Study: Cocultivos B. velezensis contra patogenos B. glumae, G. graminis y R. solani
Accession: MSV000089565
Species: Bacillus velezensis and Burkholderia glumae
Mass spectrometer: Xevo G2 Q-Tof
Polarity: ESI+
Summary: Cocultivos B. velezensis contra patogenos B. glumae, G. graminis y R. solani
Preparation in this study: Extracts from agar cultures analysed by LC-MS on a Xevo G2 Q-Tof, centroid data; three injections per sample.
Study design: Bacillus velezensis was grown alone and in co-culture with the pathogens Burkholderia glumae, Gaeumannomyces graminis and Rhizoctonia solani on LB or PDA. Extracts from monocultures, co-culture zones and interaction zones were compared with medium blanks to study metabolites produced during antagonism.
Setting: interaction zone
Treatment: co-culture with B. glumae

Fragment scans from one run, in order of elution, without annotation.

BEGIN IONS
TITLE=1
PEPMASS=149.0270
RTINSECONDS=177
65.0427 547
93.0370 547
96.0870 571
98.0184 523
106.0643 595
126.0446 571
126.0547 999
134.0454 690
END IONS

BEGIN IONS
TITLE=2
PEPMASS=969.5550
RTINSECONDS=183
969.5560 999
END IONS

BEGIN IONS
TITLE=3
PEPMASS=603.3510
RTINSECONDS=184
149.0285 35
157.0994 28
171.0786 45
172.0731 80
173.0898 31
181.0974 28
189.0883 32
191.1219 28
204.1026 46
205.1103 44
225.1562 29
240.0667 48
246.1438 27
276.9031 41
288.1616 183
289.1720 38
290.1741 46
314.1640 42
326.1790 40
336.1642 100
336.2709 28
378.2461 63
380.2290 999
381.2257 70
382.2438 208
405.2444 35
407.2103 42
421.2579 33
422.2343 52
439.2647 52
456.2679 35
474.2782 33
511.2816 59
531.7170 73
548.5912 30
585.3423 161
END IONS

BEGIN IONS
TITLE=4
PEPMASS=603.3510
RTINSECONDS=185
91.0600 29
105.0710 29
110.0769 50
129.0666 25
136.1156 40
143.0867 22
156.0766 24
172.0772 34
183.1249 53
193.1030 26
204.1024 175
230.0832 27
236.1071 47
251.1494 37
258.1495 25
288.1598 470
289.1572 28
290.0741 51
307.2066 40
312.1587 29
326.8842 24
330.1743 50
330.1936 51
338.1835 29
363.1645 41
376.2340 26
378.2619 112
380.2279 999
381.2318 153
382.2372 81
422.2385 120
474.2908 23
511.2803 154
585.3452 78
586.3458 28
603.3529 267
END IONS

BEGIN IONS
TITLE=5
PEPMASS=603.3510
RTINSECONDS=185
121.0702 25
128.0656 27
140.1473 32
172.0779 43
194.1034 52
204.1048 153
228.0972 26
246.1185 56
270.1484 36
272.1587 35
286.1981 24
288.1615 307
289.1709 45
290.0709 28
290.1729 25
294.1621 29
296.1560 25
330.1815 66
356.1930 29
363.1983 49
368.1882 38
374.1801 28
378.2464 113
380.2273 999
380.2791 45
381.2118 26
381.2331 84
382.2467 77
407.2253 27
421.2550 40
493.2694 39
511.2548 37
511.2892 134
512.2979 25
585.3429 24
603.3450 230
END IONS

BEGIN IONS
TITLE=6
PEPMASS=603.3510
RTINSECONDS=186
129.0813 20
131.0875 26
143.0990 25
164.1113 25
186.0943 35
204.1049 202
205.1064 28
209.1396 38
232.7686 25
236.1177 20
266.1568 48
286.1834 77
288.1641 288
289.1706 38
330.1761 62
331.1824 22
340.4232 23
378.2504 72
380.2269 999
380.4118 21
381.2133 50
381.2321 204
382.2380 48
404.2257 42
422.2366 48
439.2506 22
440.2345 38
458.2391 22
467.2961 44
511.2831 114
585.3394 59
603.3506 200
END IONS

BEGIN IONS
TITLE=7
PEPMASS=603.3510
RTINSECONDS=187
93.0725 23
110.0844 27
111.0320 26
185.1086 36
186.0929 25
204.1040 137
223.1543 22
266.1565 24
285.1730 43
286.1914 51
288.1650 333
289.1703 65
329.1818 30
330.1742 112
378.2370 49
379.2555 32
380.2290 999
381.2306 198
382.2471 49
422.2340 25
428.2627 25
432.2256 33
449.2879 22
467.3064 49
468.2763 29
511.2915 97
512.2915 26
540.1714 29
585.3363 21
585.3752 35
586.3384 23
603.3536 270
END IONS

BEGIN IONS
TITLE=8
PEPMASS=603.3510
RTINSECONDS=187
128.0640 21
143.0866 22
182.1145 28
204.1046 65
208.1025 31
222.1108 21
286.1859 24
288.1646 239
289.1627 43
298.1389 32
330.1742 55
339.2014 30
347.2020 24
378.2515 40
380.2278 999
381.2304 172
422.2396 40
444.2105 29
467.2924 25
489.2986 39
511.2887 196
512.3051 33
541.3553 32
585.3326 66
586.3501 23
603.3491 207
END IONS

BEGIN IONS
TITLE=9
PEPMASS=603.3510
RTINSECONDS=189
80.0520 22
94.0765 28
152.1179 39
162.0931 90
167.0881 25
204.1047 284
228.1629 39
237.1138 22
244.0915 25
244.1210 26
266.1625 24
267.1655 36
288.1639 399
289.1723 38
294.1482 28
306.8442 27
330.1621 37
330.1762 83
348.1968 20
378.2532 160
380.2271 999
381.2327 310
382.2364 66
397.2005 53
407.2248 38
409.2484 27
422.2452 111
471.2550 29
493.2743 26
511.2871 167
512.2773 50
585.3422 104
586.3448 36
603.3550 211
END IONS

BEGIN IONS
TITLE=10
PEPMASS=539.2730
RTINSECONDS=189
91.0585 35
115.0580 37
131.0905 22
143.0877 20
145.1097 32
152.0998 22
155.0888 48
213.0897 21
213.1039 29
231.1372 52
241.0890 50
251.1917 23
319.8773 22
377.2186 140
404.2344 24
421.2436 999
422.2474 252
423.2397 43
END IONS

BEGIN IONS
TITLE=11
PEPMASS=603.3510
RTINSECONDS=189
91.0583 24
120.0468 23
129.0714 32
137.0415 69
177.1054 23
204.1062 159
204.1188 59
221.1489 22
223.1193 21
240.1674 28
266.1588 47
284.1755 46
288.1655 191
289.1742 61
290.1570 23
308.1750 25
329.1615 36
330.1705 44
331.1755 37
355.1880 36
378.2477 68
380.2284 999
381.2242 135
382.2336 91
387.0193 24
422.2456 22
449.2918 22
471.2705 23
481.2402 28
511.2872 100
512.2958 28
541.3675 23
559.3708 28
585.3376 35
587.3891 21
603.3474 182
END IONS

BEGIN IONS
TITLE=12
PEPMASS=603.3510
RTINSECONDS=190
81.0227 24
128.0728 21
154.0849 43
164.1085 22
204.1098 93
205.1073 65
286.1825 43
288.1613 283
289.1760 26
294.1587 21
330.1696 71
353.2346 23
378.2453 36
380.2278 999
381.2318 310
382.2446 23
422.2315 24
423.2331 22
449.2957 23
482.3159 23
489.2855 27
511.2908 144
512.2967 40
541.3513 23
574.2985 22
585.3210 33
586.3168 31
603.3458 116
END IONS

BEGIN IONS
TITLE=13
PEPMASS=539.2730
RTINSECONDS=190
91.0586 92
117.0751 25
129.0774 22
131.0864 37
155.0936 25
169.1077 26
199.1127 22
213.0966 52
231.1426 109
241.0954 39
299.1629 35
377.2210 47
421.2443 999
422.2517 201
END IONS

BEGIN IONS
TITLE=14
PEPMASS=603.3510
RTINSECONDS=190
124.0930 47
135.1081 22
140.1108 30
148.1104 63
154.0800 22
182.1134 25
204.1041 50
210.1190 32
267.1621 24
268.1837 33
270.1543 28
272.1294 42
274.1414 48
287.1897 33
288.1596 294
301.1602 24
308.2064 32
336.1671 31
362.2492 25
378.2385 62
379.2499 37
380.2297 999
381.2315 117
382.2600 82
394.2490 45
404.2170 23
421.2681 28
491.2838 21
511.2907 71
512.2834 28
513.2810 83
542.3534 20
559.3577 43
585.3414 129
586.3517 32
603.3559 144
END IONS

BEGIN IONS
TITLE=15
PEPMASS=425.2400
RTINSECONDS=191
79.0612 43
80.0311 46
84.0814 62
86.0987 155
107.0530 87
111.0686 66
112.0266 59
124.0535 42
136.0719 94
148.0720 120
158.0740 106
158.9747 67
167.0745 210
177.1008 46
185.9472 77
205.0875 188
206.0899 65
213.0992 65
217.1105 50
259.1003 406
259.1314 59
259.1481 93
264.9918 44
292.0244 46
300.1713 175
301.1829 67
302.1786 163
321.0556 112
321.1302 42
330.1307 75
347.8169 81
348.8333 79
349.8268 65
362.0916 67
379.2088 58
425.2394 999
END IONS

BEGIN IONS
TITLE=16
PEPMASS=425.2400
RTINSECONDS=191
68.0226 37
105.0321 58
105.0733 71
108.0799 133
110.0769 37
120.0843 74
131.0686 37
135.0817 44
136.0778 48
137.0759 45
149.0247 39
176.0985 104
179.0944 61
183.0103 53
202.0423 81
205.0946 40
220.0051 76
239.0908 37
257.1265 70
259.0992 824
259.1309 75
260.0949 121
260.1103 58
264.8147 71
283.1701 37
295.1571 55
297.1776 48
300.1678 80
301.3410 40
313.1880 99
321.0705 114
330.8175 63
362.0883 43
363.3026 40
364.2502 37
425.2352 999
END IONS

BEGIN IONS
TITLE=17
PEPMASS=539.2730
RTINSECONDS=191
67.0591 25
77.0397 44
79.0542 35
105.0731 26
117.0724 90
119.0850 28
135.1220 39
141.0740 31
142.0784 26
157.0629 27
158.0771 61
178.0761 30
182.1178 23
213.0947 109
231.1336 27
231.1466 38
232.1356 37
237.1216 28
241.0884 41
242.0877 91
268.2300 25
280.7969 36
284.1755 27
310.1695 37
377.2141 142
388.8460 24
396.0735 27
403.2429 42
421.2436 999
421.2986 30
422.2496 297
423.2223 23
426.3022 79
430.1570 24
477.2913 24
485.7557 45
END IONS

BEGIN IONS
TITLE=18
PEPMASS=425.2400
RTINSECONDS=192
86.0644 21
119.0894 28
121.0677 53
124.0548 25
134.0960 23
134.1064 34
136.0681 22
144.0777 56
147.0504 29
162.1233 21
163.0778 96
177.0928 44
205.0859 65
217.1259 59
231.1046 33
231.1424 59
232.1148 24
243.1455 34
245.1550 39
254.1679 59
259.1025 552
259.1380 43
260.1071 21
260.1133 41
260.1274 54
261.1042 91
300.1844 87
301.1803 68
304.1049 26
313.1842 83
321.0787 26
347.8221 44
363.2314 71
381.0869 24
408.0877 24
425.2396 999
END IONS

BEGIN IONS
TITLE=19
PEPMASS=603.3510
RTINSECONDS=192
125.1003 45
136.0308 44
151.0885 51
164.1153 90
185.1735 44
192.0442 152
196.1012 62
204.1085 301
230.2481 61
231.0912 48
239.1277 47
251.1766 81
258.1148 51
264.1461 67
266.1488 186
266.1596 45
274.1114 104
288.1625 463
289.1657 47
295.1913 68
301.1190 73
311.9636 44
313.1645 45
326.1483 44
330.1879 130
339.1854 68
345.2135 113
364.2118 44
368.1877 44
376.1385 48
380.2277 999
381.2299 168
382.2274 177
422.2271 64
468.2988 186
489.3002 118
END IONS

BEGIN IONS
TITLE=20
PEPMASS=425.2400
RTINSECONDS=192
111.0808 19
119.0497 16
124.0518 21
135.0461 17
147.0517 24
149.0631 39
149.1521 19
163.0827 24
205.0903 77
213.0895 17
215.0253 26
217.1259 25
231.1077 79
231.1393 30
231.2359 39
235.0343 19
241.0929 87
245.1548 21
259.1015 510
259.1395 74
260.1015 85
283.1273 13
285.1504 21
297.1852 47
300.1766 44
301.1832 40
304.1070 15
313.1802 103
314.1918 49
321.0468 22
321.0725 14
347.8212 23
348.8167 13
363.2366 36
407.2365 48
425.2372 999
END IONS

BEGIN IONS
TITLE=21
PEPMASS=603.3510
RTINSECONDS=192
103.0595 56
120.0429 50
132.0393 48
136.1222 72
144.0458 97
147.0488 54
169.1093 54
195.0808 54
204.1030 134
211.1558 59
211.1779 61
250.1122 48
288.1659 345
288.1977 97
290.1669 143
293.1479 48
294.1567 58
297.1897 50
300.0811 50
313.0243 61
357.2000 52
373.0623 58
378.2477 87
380.2278 999
381.2225 389
383.2425 117
431.2426 48
442.2542 52
484.2961 61
511.2757 145
512.3358 95
540.3555 69
585.3245 145
586.3741 48
587.4387 58
603.3435 173
END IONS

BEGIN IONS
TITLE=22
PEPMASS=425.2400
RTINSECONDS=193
147.0472 23
149.0621 32
163.0780 16
177.0890 15
205.0886 100
205.9863 19
217.1233 80
218.1305 31
231.1022 31
231.1413 44
232.1434 15
241.0900 26
259.0987 714
259.1397 75
260.1041 84
260.1493 26
298.1760 15
300.1794 50
301.1774 54
313.1828 78
314.1933 45
321.0619 41
365.8318 22
407.2312 25
425.2373 999
END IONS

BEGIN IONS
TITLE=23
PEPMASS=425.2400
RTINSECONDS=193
105.0348 21
121.0663 17
133.0682 31
134.0359 16
135.0521 19
147.0442 14
148.0596 14
149.0662 27
163.0452 20
163.0743 57
177.0887 21
191.1058 26
205.0883 174
217.1232 78
231.1396 62
231.1554 26
259.1010 685
259.1366 97
260.0995 89
300.1742 54
301.1802 44
313.1827 98
314.1880 66
329.1797 40
347.8296 17
425.2393 999
END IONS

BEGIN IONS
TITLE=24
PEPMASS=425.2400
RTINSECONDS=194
163.0433 13
163.0776 19
205.0894 57
206.0914 27
217.1243 28
231.1027 38
231.1409 80
241.0892 25
259.1000 596
259.1347 97
260.1008 79
300.1741 29
301.1784 40
302.1844 15
313.1848 83
314.1918 40
330.8190 13
407.2252 15
425.2375 999
END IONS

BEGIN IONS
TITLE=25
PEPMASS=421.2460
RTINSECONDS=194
67.0586 44
103.0543 59
105.0730 81
107.0949 68
109.0672 77
109.1008 131
124.0582 49
129.0737 97
131.0514 44
131.0897 70
137.0626 60
141.0736 153
145.0699 56
147.0472 87
148.0552 108
157.0604 160
157.0995 106
163.0743 57
165.0935 49
165.1095 59
169.1056 81
170.8919 44
172.0975 49
188.1166 130
197.0803 44
205.0867 80
217.1351 94
231.1443 134
234.1327 47
256.1037 113
259.1002 999
259.1387 78
300.1766 153
313.1759 273
363.2453 66
407.2231 51
END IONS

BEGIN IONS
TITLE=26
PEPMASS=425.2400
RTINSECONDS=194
80.0256 18
105.0307 15
117.0723 19
122.0369 15
147.0431 14
149.0588 23
163.0777 24
177.0903 30
205.0741 22
205.0893 74
213.0998 14
217.1241 77
231.0938 19
231.1095 18
231.1448 59
245.1608 19
259.1010 714
259.1387 122
260.1031 58
260.1425 16
271.1900 22
285.1927 20
297.1758 17
297.1930 19
300.1790 26
301.1809 23
313.1873 81
314.1951 19
321.0626 32
329.1913 16
363.2356 16
425.2403 999
END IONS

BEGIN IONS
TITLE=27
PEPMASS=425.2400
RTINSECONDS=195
147.0983 13
149.0623 35
163.0420 12
163.0811 16
177.0941 42
205.0886 36
206.0965 24
217.1231 49
218.1250 22
231.1035 44
231.1394 72
241.0918 12
243.1398 17
245.1211 12
245.1566 45
259.1005 555
259.1359 66
260.0997 54
260.1357 16
271.1668 13
285.2023 12
300.1781 54
301.1940 18
302.1935 12
313.1658 19
313.1738 39
313.1910 54
314.1876 48
325.0648 14
347.8232 19
363.2325 22
407.2239 22
425.2363 999
END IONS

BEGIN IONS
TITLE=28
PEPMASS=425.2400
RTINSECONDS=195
134.0462 27
137.0513 25
147.0491 33
147.1804 34
149.0590 22
163.0473 15
163.0775 82
201.1281 17
205.0861 115
217.1337 45
218.1322 23
219.1015 18
224.9508 28
231.1084 28
235.1348 15
245.1628 23
246.1692 27
259.1003 752
259.1376 66
260.1116 54
300.1752 111
301.1823 34
313.1862 83
314.1886 54
321.0584 25
330.1388 22
388.0750 20
407.2417 15
425.2386 999
END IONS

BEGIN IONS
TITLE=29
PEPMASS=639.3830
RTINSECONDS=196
77.0410 83
89.0626 213
91.0540 115
103.0570 129
103.1246 109
105.0732 999
106.0761 129
106.0873 40
119.0554 50
119.0922 84
120.0642 29
121.0689 569
122.0722 77
128.0673 40
129.0761 106
131.0920 134
133.0906 128
141.0164 77
145.0665 45
147.0843 198
149.1079 29
154.1155 75
164.0870 30
208.0970 41
213.0894 43
254.1058 180
255.1072 42
265.1140 38
269.1628 41
299.2495 100
299.2685 47
407.2270 178
408.2213 64
445.2053 37
538.5369 30
547.8921 38
END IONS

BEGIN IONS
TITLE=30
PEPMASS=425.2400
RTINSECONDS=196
135.0749 14
136.1008 14
147.0466 30
157.9707 14
159.1333 16
160.0871 18
188.1036 21
191.1109 14
197.1346 34
200.1069 20
205.0868 100
225.9712 25
231.1036 30
231.1368 30
233.0160 19
242.0914 30
259.0988 676
259.1340 66
260.1082 63
276.9920 35
297.2024 14
300.1702 29
313.1742 42
313.1931 76
314.1917 39
319.8659 22
321.0458 56
321.0756 14
329.1804 28
345.0589 16
348.8249 18
408.2137 22
425.2373 999
END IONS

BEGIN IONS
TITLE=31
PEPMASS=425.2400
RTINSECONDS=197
95.0889 43
136.0668 48
149.0687 61
152.1219 31
154.1621 68
160.1142 51
163.0754 110
166.1311 53
193.0036 54
199.9569 28
205.0915 159
223.9709 33
228.0682 34
228.9661 44
230.1099 33
231.1455 114
244.0067 50
249.1205 37
257.8496 33
259.1002 689
259.1365 51
260.0949 71
264.9883 40
288.0851 40
296.1726 31
300.1778 122
301.1952 46
313.1863 252
321.0520 44
322.0664 54
330.8299 52
347.8175 87
348.8002 32
348.8414 43
362.0853 29
425.2399 999
END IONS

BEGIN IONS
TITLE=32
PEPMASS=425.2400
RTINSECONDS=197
96.0908 57
109.0658 84
122.1092 255
131.0723 67
137.0641 70
144.0515 57
149.0601 91
150.1366 74
164.0477 65
164.0767 280
177.0954 89
184.1223 72
190.0997 129
194.1175 76
203.1146 101
206.1185 108
217.1235 179
231.1376 95
231.1493 135
232.1571 63
243.1508 88
253.9641 105
259.1006 743
259.1394 91
260.1015 101
260.1180 61
262.0250 169
264.1088 59
265.1972 63
271.0267 67
302.1958 57
302.2154 141
331.1255 57
347.8231 88
367.8151 61
425.2370 999
END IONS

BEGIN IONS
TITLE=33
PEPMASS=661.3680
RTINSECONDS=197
243.1279 13
331.1815 6
419.2349 7
435.2261 6
501.3322 9
661.3683 999
END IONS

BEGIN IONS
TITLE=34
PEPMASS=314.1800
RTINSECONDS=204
77.0401 81
105.0516 23
106.0693 21
106.0841 27
112.1134 30
116.0537 33
129.0779 31
130.0756 36
130.1546 24
142.0623 91
143.0756 999
144.0776 163
156.0856 51
170.1033 97
171.1014 25
171.1117 90
182.9486 60
184.1176 22
190.0631 43
198.9308 44
209.8802 36
215.0758 52
216.0823 56
221.1038 32
227.0714 29
239.0863 32
242.0919 125
242.1523 23
243.0956 222
253.0835 74
271.0962 304
272.1040 33
273.1964 38
287.1523 27
289.0983 31
298.0951 60
END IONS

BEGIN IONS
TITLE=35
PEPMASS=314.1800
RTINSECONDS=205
88.0799 27
115.0593 92
116.0623 56
130.0704 172
137.0641 30
142.0717 100
142.0859 32
143.0770 999
143.1768 27
144.0824 255
170.1025 268
171.1064 77
184.1162 69
198.0946 33
200.0209 78
209.8792 95
212.0748 32
224.0576 38
226.9380 27
227.8869 79
232.1356 61
242.0913 306
243.0840 39
243.0923 27
243.1031 74
252.1576 69
253.0835 49
258.0890 29
260.1538 32
271.0951 318
272.1039 78
272.9259 32
273.1859 41
289.1066 98
298.1455 119
299.1494 39
END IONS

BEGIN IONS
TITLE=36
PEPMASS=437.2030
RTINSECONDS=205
115.0536 16
118.0694 14
119.0476 104
119.0875 13
121.0712 18
122.1103 13
132.9111 15
136.0788 39
168.0730 13
169.0538 13
175.1284 13
175.1489 13
198.1518 19
210.0099 14
213.0111 21
235.1668 13
235.1941 21
236.1479 19
243.1200 14
243.1325 14
252.2712 17
261.1357 13
268.2697 40
297.1397 13
297.2098 14
303.1218 31
304.1385 14
313.1775 14
319.2108 17
322.3142 13
390.1055 14
392.1393 15
396.8397 14
406.1987 16
408.1938 15
437.1993 999
END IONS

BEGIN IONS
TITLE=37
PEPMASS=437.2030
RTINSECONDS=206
72.0898 30
77.0423 66
81.0731 36
91.0551 28
103.0590 52
105.0750 98
109.0113 28
121.0627 73
121.1074 33
127.0603 30
130.0722 28
136.0772 54
152.0236 30
154.1640 28
156.1458 37
159.1252 61
182.1597 37
196.0347 33
210.2342 47
220.1079 32
221.0950 38
233.1260 74
243.1329 33
259.1082 33
287.1750 47
294.2679 36
303.1257 64
332.9193 28
354.9983 36
364.2023 28
378.9561 43
380.8418 41
389.2167 35
396.8508 33
420.2616 36
437.2026 999
END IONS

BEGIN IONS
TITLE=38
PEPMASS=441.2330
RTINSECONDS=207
53.0009 49
79.0630 72
82.0654 41
93.0755 41
95.0378 41
95.0477 38
95.0886 41
103.0607 45
110.0814 43
119.0352 40
119.0962 43
141.0778 40
145.0823 47
151.1435 49
153.1266 49
156.0197 57
185.0590 79
191.0789 52
193.0090 40
198.1285 40
207.0732 45
209.1180 47
219.1846 45
225.1771 43
299.2623 45
330.8354 43
337.1696 41
347.8206 122
348.8285 86
365.8334 61
369.3174 41
441.2354 999
END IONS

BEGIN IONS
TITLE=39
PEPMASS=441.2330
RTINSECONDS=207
91.0610 56
98.0361 66
105.0730 69
117.0788 93
119.0884 66
126.1001 56
131.0894 73
133.0972 56
138.1321 69
144.0914 61
145.0254 64
149.0165 152
155.0732 83
156.0807 64
159.1185 56
159.9843 59
162.1023 127
163.1006 59
171.0712 127
172.0930 71
190.1392 76
198.1004 171
200.1037 98
210.1045 56
215.0957 115
219.1575 100
222.1404 61
247.1045 76
258.2040 61
281.2843 64
292.0556 149
347.8445 64
381.8179 115
383.0728 66
410.2266 81
441.2313 999
END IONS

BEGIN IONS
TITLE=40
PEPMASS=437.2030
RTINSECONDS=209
124.0768 54
126.1352 63
127.0431 52
131.0876 46
138.1256 78
142.0797 92
149.1263 55
154.0434 44
159.1246 42
181.1122 55
195.1196 44
197.1305 54
203.1254 48
209.1102 71
209.9722 63
219.0762 96
224.1862 50
226.1173 65
234.0065 42
246.1051 61
247.1090 52
260.2001 48
270.8980 42
278.8572 42
287.8508 54
290.1623 50
290.8502 44
302.2057 42
303.1225 98
325.0583 52
339.1554 46
361.2409 44
361.8128 63
364.1903 48
398.0774 63
437.1994 999
END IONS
